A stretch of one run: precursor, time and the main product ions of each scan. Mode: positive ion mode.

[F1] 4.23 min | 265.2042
265.204/100|256.200/5|245.183/6|244.181/40|235.173/18|234.187/2|214.173/4|207.162/8|206.171/8|205.165/3|199.155/2|198.156/17|186.134/2|175.138/2|161.131/2|159.118/3|157.101/4|147.117/2|142.080/2|140.106/2|131.084/2|126.093/3|119.083/2|112.112/3|105.070/2|100.076/2|97.063/2|93.068/2

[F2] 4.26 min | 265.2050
265.205/100|256.198/4|245.182/2|244.181/47|235.174/17|215.179/1|214.169/3|207.162/6|206.171/5|205.163/1|199.158/1|198.156/16|176.144/1|161.133/1|159.118/1|143.086/2|126.091/1|112.111/2|107.085/2|100.076/1

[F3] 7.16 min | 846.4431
437.195/46|434.247/2|433.243/10|432.241/43|417.220/8|416.214/30|415.212/100|397.204/2|282.142/4|281.137/17|147.066/3|136.083/2|135.081/26|133.068/3|129.054/8|120.089/7|119.085/62|107.085/4

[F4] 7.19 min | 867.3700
456.151/4|455.170/12|454.169/23|453.168/100|437.196/6

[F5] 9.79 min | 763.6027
763.593/4|761.585/13|760.578/28|759.571/30|577.502/4|186.075/6|185.077/16|184.074/100|124.998/9

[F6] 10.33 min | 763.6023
761.584/15|760.580/19|759.569/10|577.520/2|186.079/5|185.077/8|184.074/100|125.000/5

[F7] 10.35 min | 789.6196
789.619/7|787.603/19|786.598/24|785.585/6|605.554/3|185.077/11|184.075/100|146.981/4|124.998/6|104.105/3

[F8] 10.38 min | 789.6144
789.616/13|787.602/18|786.598/26|785.574/7|186.074/3|185.079/12|184.074/100|166.057/3|146.983/6|125.000/7

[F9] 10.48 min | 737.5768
735.565/26|734.567/42|733.553/18|186.078/3|185.076/15|184.074/100|124.999/6|98.981/3

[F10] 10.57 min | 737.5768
737.586/5|735.568/28|734.563/40|733.553/8|378.276/3|186.078/3|185.074/19|184.073/100|124.999/10

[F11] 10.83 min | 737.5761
737.575/3|735.569/32|734.559/35|733.553/16|186.078/6|185.074/15|184.073/100|125.001/8

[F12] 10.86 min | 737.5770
737.573/2|735.563/14|734.563/35|733.544/11|186.079/6|185.073/18|184.072/100|124.999/5

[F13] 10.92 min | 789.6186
789.616/8|787.601/15|786.601/17|785.593/10|605.552/4|186.079/5|185.077/9|184.074/100|146.986/3|125.000/4

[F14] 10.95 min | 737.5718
735.573/25|734.562/29|733.560/13|186.078/6|185.075/16|184.074/100|124.999/7

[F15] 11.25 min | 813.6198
813.626/12|811.598/9|811.510/5|810.594/12|809.589/10|628.535/5|627.530/7|185.081/4|184.074/100|146.981/7|125.002/5

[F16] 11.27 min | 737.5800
735.574/30|734.564/30|733.561/13|599.516/4|186.079/7|185.075/18|184.073/100|124.999/5

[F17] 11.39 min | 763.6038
763.602/6|761.586/15|760.582/17|759.577/15|577.517/2|186.079/4|185.076/9|184.074/100|125.000/6

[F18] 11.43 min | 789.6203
789.619/11|787.604/16|786.599/20|785.591/15|605.556/2|603.540/3|186.076/3|185.077/10|184.075/100|125.001/4

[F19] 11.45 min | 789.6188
789.617/7|787.602/10|786.595/19|785.592/15|603.534/3|186.078/3|185.076/13|184.075/100|125.001/3

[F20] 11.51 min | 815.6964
815.695/9|813.622/10|812.611/26|811.604/12|759.555/3|758.578/5|629.553/5|185.075/12|184.074/100|146.982/7|125.000/4

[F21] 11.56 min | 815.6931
813.619/11|813.538/4|812.612/19|811.603/16|327.281/3|186.077/6|185.077/16|184.073/100|146.982/3

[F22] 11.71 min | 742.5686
742.560/19|740.529/9|603.530/11|538.494/2|537.477/3|185.076/8|184.073/100|146.982/6|125.000/6|98.997/2

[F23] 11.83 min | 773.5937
773.600/8|771.598/7|770.595/22|769.593/34|279.265/2|186.079/6|185.078/18|184.074/100|125.001/4

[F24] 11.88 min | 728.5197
728.530/6|184.073/100

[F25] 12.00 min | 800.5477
798.628/7|798.565/6|797.611/16|796.599/20|790.569/5|186.076/13|185.076/15|184.074/100|146.978/7|126.001/8|124.999/5

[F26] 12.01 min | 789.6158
789.616/16|787.596/8|786.594/10|785.585/3|607.501/2|605.553/3|603.537/5|186.074/3|185.077/9|184.074/100|125.001/3

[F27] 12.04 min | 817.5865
817.577/19|815.690/10|815.620/12|814.624/12|813.602/6|757.539/10|757.501/5|634.516/6|629.549/6|186.077/6|185.078/8|184.072/100|146.980/10

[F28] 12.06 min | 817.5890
817.584/11|815.697/7|814.620/5|813.605/6|630.558/8|629.551/8|611.530/5|185.079/6|184.073/100|146.982/7|125.000/7

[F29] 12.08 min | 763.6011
763.597/6|761.587/10|760.580/12|759.568/3|577.514/2|311.263/3|186.077/3|185.075/9|184.073/100|125.000/6

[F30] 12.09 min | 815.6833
815.688/3|813.611/10|812.607/24|811.597/23|630.554/3|629.552/9|611.557/3|363.289/3|361.274/3|337.277/4|186.078/3|185.078/17|184.073/100|146.979/3|124.999/7

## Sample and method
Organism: Homo sapiens
MS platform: maXis
Study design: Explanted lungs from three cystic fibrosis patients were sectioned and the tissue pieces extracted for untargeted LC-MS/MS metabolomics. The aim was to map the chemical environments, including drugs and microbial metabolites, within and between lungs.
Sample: clinical group: cystic fibrosis; extract: ethyl acetate:methanol:water 2:2:1; material: lung tissue
Dataset: Cystic Fibrosis Human lung tissue
